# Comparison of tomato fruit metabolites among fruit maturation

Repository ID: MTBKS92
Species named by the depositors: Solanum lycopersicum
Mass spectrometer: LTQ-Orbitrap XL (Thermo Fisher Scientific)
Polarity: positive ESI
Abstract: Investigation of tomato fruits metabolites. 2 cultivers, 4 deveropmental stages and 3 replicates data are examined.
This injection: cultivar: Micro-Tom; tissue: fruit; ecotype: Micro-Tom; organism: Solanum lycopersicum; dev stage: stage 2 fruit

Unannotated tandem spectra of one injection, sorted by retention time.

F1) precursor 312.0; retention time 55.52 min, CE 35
Mass: 194.8,253.9,280.0,280.8,287.1,293.8,294.7,295.4
Abund: 270,198,229,96,198,953,999,189

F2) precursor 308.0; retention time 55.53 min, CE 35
Mass: 278.0,280.8,287.0,291.1,299.3,305.8
Abund: 553,103,120,395,417,999

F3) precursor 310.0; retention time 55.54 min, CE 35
Mass: 137.8,242.0,263.0,289.4,291.8,292.8,302.9,306.4
Abund: 93,88,338,373,723,999,113,105

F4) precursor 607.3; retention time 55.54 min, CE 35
Mass: 606.9
Abund: 999

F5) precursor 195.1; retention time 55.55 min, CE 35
Mass: 194.6
Abund: 999

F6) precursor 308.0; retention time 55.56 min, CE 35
Mass: 210.8,239.8,272.2,272.9,289.3
Abund: 379,75,746,103,999

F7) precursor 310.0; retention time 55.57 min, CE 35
Mass: 252.1,263.8,281.7,291.7,292.8,297.7
Abund: 88,336,916,650,171,999

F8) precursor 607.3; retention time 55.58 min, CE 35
Mass: 606.9
Abund: 999

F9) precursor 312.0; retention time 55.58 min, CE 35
Mass: 191.8,252.9,289.3,291.3,294.7,299.9
Abund: 121,132,81,342,999,119

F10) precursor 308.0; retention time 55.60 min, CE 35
Mass: 257.8,272.7,278.1,290.0,290.7,296.3
Abund: 161,228,323,999,108,123

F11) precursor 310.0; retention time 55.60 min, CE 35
Mass: 234.0,250.9,268.7,281.7,292.1,293.0,300.7
Abund: 176,491,256,92,999,129,299

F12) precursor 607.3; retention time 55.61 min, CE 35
Mass: 606.9
Abund: 999

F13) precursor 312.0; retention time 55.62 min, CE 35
Mass: 246.3,252.0,253.8,266.8,270.8,276.9,288.4
Abund: 936,283,848,142,999,232,206

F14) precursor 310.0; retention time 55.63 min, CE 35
Mass: 183.9,221.0,250.8,268.3,277.9,281.8,283.8,291.2,292.0
Abund: 395,103,354,258,217,124,76,131,999

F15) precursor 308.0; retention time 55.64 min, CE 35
Mass: 246.9,263.8,265.8,269.9,288.8,290.2,290.9,307.6
Abund: 1,1,1,1,1,1,1,999

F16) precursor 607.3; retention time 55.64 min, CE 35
Mass: 606.9
Abund: 999

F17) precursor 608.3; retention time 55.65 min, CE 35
Mass: 194.8,258.9,281.9,342.9,380.7,395.9,396.9,547.9,577.0,590.4,591.0
Abund: 142,43,93,89,60,46,999,55,919,108,150

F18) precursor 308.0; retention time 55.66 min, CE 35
Mass: 189.9,279.7,281.0,285.1,287.2
Abund: 530,930,999,327,124

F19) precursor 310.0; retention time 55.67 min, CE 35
Mass: 219.8,237.9,263.7,291.8
Abund: 207,132,91,999

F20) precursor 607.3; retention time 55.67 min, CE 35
Mass: 606.9
Abund: 999

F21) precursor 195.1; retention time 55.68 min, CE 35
Mass: 194.6
Abund: 999

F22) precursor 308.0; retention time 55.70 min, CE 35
Mass: 215.3,229.9,266.2,272.1,272.8,279.8,289.9,290.8
Abund: 186,88,201,305,431,999,904,516

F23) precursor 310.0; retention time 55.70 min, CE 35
Mass: 267.7,281.8,291.1,291.8,292.8
Abund: 999,417,278,831,506

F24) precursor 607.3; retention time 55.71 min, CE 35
Mass: 606.9
Abund: 999

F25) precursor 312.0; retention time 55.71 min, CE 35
Mass: 185.9,252.8,269.2,283.2,294.8,302.2,311.6
Abund: 1,1,1,1,1,1,999

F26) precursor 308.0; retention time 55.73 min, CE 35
Mass: 178.0,227.8,266.8,273.0,279.7,280.8,281.7,287.1,305.8
Abund: 143,83,196,220,75,109,924,217,999

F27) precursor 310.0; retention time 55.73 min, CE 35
Mass: 180.8,282.7,289.3,292.7
Abund: 304,122,571,999

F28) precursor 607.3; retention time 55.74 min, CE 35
Mass: 606.9
Abund: 999

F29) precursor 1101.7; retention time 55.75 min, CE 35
Mass: 485.0,485.8,486.9,607.0,646.9,647.9,664.9,665.9,892.2,893.0,971.2,1043.4,1044.1,1084.2
Abund: 65,77,47,47,91,178,683,999,145,199,50,123,667,493

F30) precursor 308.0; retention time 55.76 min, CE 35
Mass: 272.8,287.1,290.8
Abund: 501,973,999
